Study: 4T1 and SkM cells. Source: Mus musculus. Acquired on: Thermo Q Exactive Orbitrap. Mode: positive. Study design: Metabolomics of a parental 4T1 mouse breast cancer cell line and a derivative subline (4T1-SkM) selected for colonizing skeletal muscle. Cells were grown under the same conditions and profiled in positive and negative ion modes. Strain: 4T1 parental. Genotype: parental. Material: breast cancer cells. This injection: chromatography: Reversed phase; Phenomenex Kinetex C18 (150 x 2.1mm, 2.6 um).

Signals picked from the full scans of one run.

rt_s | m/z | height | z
159 | 168.077 | 2.5e3 | -
159 | 171.076 | 1.9e3 | -
159 | 299.149 | 1.5e3 | -
159 | 377.326 | 1.1e4 | -
159 | 443.334 | 9.6e3 | 1
159 | 526.431 | 8.5e3 | -
159 | 482.405 | 8.1e3 | 1
159 | 394.353 | 7.1e3 | -
159 | 399.308 | 6.4e3 | 1
159 | 85.040 | 4.4e3 | -
159 | 133.033 | 3.9e3 | -
159 | 99.055 | 3.6e3 | -
159 | 487.360 | 3.4e3 | -
159 | 94.053 | 3.1e3 | -
159 | 158.096 | 2.5e3 | -
159 | 198.017 | 2.3e3 | -
159 | 410.848 | 1.5e3 | -
159 | 145.122 | 1.5e3 | -
160 | 502.292 | 7.1e4 | 1
160 | 438.378 | 9.0e3 | 1
160 | 421.352 | 6.2e3 | -
160 | 524.274 | 5.9e3 | 1
160 | 465.378 | 5.8e3 | -
160 | 151.097 | 4.6e3 | -
160 | 355.282 | 3.8e3 | -
160 | 531.386 | 3.6e3 | -
160 | 84.066 | 3.1e3 | -
160 | 350.326 | 2.6e3 | -
160 | 333.300 | 2.6e3 | -
160 | 175.002 | 2.1e3 | -
160 | 122.060 | 1.8e3 | -
161 | 85.067 | 3.4e3 | -
161 | 125.107 | 3.3e3 | -
161 | 183.020 | 2.0e3 | -
161 | 126.093 | 1.6e3 | -
161 | 119.090 | 1.6e3 | -
161 | 145.050 | 1.5e3 | -
161 | 200.184 | 1.5e3 | -
161 | 179.093 | 6.8e3 | -
161 | 530.288 | 6.5e3 | 1
161 | 378.329 | 2.4e3 | -
162 | 83.085 | 1.8e3 | -
163 | 286.907 | 2.6e3 | -
163 | 175.090 | 1.6e3 | -
163 | 72.044 | 1.7e3 | -
163 | 206.886 | 1.5e3 | -
163 | 126.093 | 1.5e3 | -
164 | 105.104 | 1.8e3 | -
164 | 102.077 | 1.6e3 | -
164 | 239.118 | 1.9e3 | -
164 | 307.188 | 1.6e3 | -
165 | 73.028 | 1.7e3 | -
165 | 89.071 | 1.6e3 | -
165 | 205.017 | 1.5e3 | -
165 | 318.300 | 7.7e3 | 1
165 | 177.952 | 2.4e3 | -
165 | 165.983 | 2.1e3 | -
165 | 182.022 | 1.9e3 | -
165 | 149.082 | 1.7e3 | -
165 | 83.039 | 1.5e3 | -
165 | 225.992 | 1.5e3 | -
166 | 267.978 | 1.8e3 | -
166 | 83.082 | 1.5e3 | -
166 | 556.303 | 2.0e3 | -
166 | 808.582 | 1.8e3 | -
166 | 165.114 | 1.5e3 | -
167 | 270.279 | 7.0e3 | -
167 | 221.994 | 5.0e3 | -
167 | 176.953 | 3.4e3 | -
167 | 112.519 | 3.0e3 | -
167 | 140.991 | 1.9e3 | -
167 | 253.178 | 1.8e3 | -
167 | 528.308 | 2.1e4 | 1
167 | 788.615 | 9.4e3 | -
167 | 91.006 | 8.9e3 | -
167 | 100.011 | 3.5e3 | -
167 | 224.992 | 3.3e3 | -
167 | 103.070 | 2.9e3 | -
167 | 127.050 | 2.2e3 | -
167 | 190.902 | 2.2e3 | -
167 | 111.039 | 1.5e3 | -
168 | 112.018 | 2.6e4 | -
168 | 256.263 | 2.6e4 | -
168 | 768.554 | 1.1e4 | -
168 | 93.057 | 5.0e3 | -
168 | 200.972 | 3.5e3 | -
168 | 121.040 | 3.4e3 | -
168 | 158.986 | 3.2e3 | -
168 | 643.587 | 2.9e3 | -
168 | 240.232 | 2.8e3 | -
168 | 750.542 | 2.8e3 | -
168 | 550.289 | 2.6e3 | -
168 | 496.339 | 2.5e3 | -
168 | 736.574 | 2.4e3 | -
168 | 323.162 | 2.3e3 | -
168 | 758.568 | 2.0e3 | -
168 | 216.923 | 1.9e3 | -
168 | 327.933 | 1.7e3 | -
168 | 134.530 | 1.7e3 | -
168 | 102.034 | 1.6e3 | -
168 | 272.221 | 1.6e3 | -
168 | 182.018 | 1.5e3 | -
169 | 90.507 | 7.3e3 | -
169 | 328.167 | 2.6e3 | -
169 | 282.279 | 2.1e4 | 1
169 | 496.420 | 3.9e3 | -
169 | 479.394 | 2.7e3 | -
169 | 435.368 | 2.6e3 | -
169 | 332.331 | 2.6e3 | -
169 | 354.932 | 2.4e3 | -
169 | 239.149 | 2.0e3 | -
169 | 815.696 | 1.8e3 | -
169 | 172.956 | 1.8e3 | -
169 | 307.167 | 1.8e3 | -
169 | 165.139 | 1.8e3 | -
169 | 138.017 | 1.7e3 | -
169 | 115.123 | 1.4e3 | -
170 | 457.350 | 5.3e3 | -
170 | 287.140 | 4.9e3 | -
170 | 113.017 | 4.4e3 | -
170 | 540.446 | 4.3e3 | -
170 | 244.227 | 3.7e3 | -
170 | 413.323 | 3.1e3 | -
170 | 177.952 | 2.2e3 | -
170 | 340.348 | 2.2e3 | -
170 | 130.522 | 2.1e3 | -
170 | 271.151 | 1.8e3 | -
170 | 250.868 | 1.8e3 | -
170 | 545.402 | 1.7e3 | -
170 | 217.105 | 3.1e4 | 1
170 | 137.046 | 1.8e4 | -
170 | 242.925 | 1.6e4 | -
170 | 226.951 | 1.0e4 | -
170 | 274.873 | 8.3e3 | -
170 | 787.604 | 8.3e3 | -
170 | 245.136 | 4.8e3 | -
170 | 391.342 | 4.6e3 | -
170 | 369.298 | 3.8e3 | -
170 | 214.180 | 3.6e3 | -
170 | 256.152 | 3.3e3 | -
170 | 194.096 | 3.0e3 | -
170 | 408.368 | 2.7e3 | -
170 | 98.079 | 2.7e3 | -
170 | 462.861 | 2.5e3 | -
170 | 202.086 | 2.5e3 | -
170 | 206.886 | 2.4e3 | -
170 | 83.085 | 2.4e3 | -
170 | 175.002 | 2.4e3 | -
170 | 321.131 | 2.4e3 | -
170 | 523.420 | 2.3e3 | -
170 | 215.089 | 2.3e3 | -
170 | 337.104 | 2.2e3 | -
170 | 128.143 | 1.9e3 | -
170 | 141.139 | 1.8e3 | -
170 | 147.977 | 1.8e3 | -
170 | 149.082 | 1.7e3 | -
170 | 245.099 | 1.6e3 | -
170 | 148.087 | 1.6e3 | -
170 | 260.897 | 1.6e3 | -
170 | 164.107 | 1.5e3 | -
171 | 200.071 | 7.2e3 | -
171 | 281.165 | 7.1e3 | -
171 | 342.337 | 5.3e3 | -
171 | 120.025 | 5.3e3 | -
171 | 769.557 | 4.1e3 | -
171 | 501.376 | 2.8e3 | -
171 | 143.981 | 2.2e3 | -
171 | 790.535 | 1.7e3 | -
171 | 494.361 | 1.7e3 | -
171 | 452.394 | 5.1e3 | -
171 | 368.425 | 4.0e3 | -
171 | 171.185 | 2.2e3 | -
171 | 192.138 | 1.8e3 | -
171 | 446.887 | 1.7e3 | -
172 | 167.154 | 1.5e4 | -
172 | 354.319 | 7.7e3 | 1
172 | 148.112 | 5.0e3 | -
172 | 261.131 | 4.8e3 | -
172 | 178.159 | 3.7e3 | -
172 | 137.107 | 3.4e3 | -
172 | 162.128 | 3.2e3 | -
172 | 307.188 | 2.9e3 | -
172 | 259.151 | 2.5e3 | -
172 | 215.126 | 2.3e3 | -
172 | 126.094 | 2.3e3 | -
172 | 364.342 | 2.1e3 | -
172 | 160.097 | 2.1e3 | -
172 | 65.019 | 2.1e3 | -
172 | 206.190 | 1.9e3 | -
172 | 414.215 | 1.9e3 | -
172 | 160.133 | 1.9e3 | -
172 | 782.567 | 1.8e3 | -
172 | 137.071 | 1.7e3 | -
172 | 136.112 | 2.0e4 | 1
172 | 164.143 | 9.2e3 | -
172 | 155.154 | 7.8e3 | -
172 | 233.078 | 6.7e3 | -
172 | 154.142 | 5.7e3 | -
172 | 227.175 | 5.4e3 | -
172 | 310.913 | 5.4e3 | -
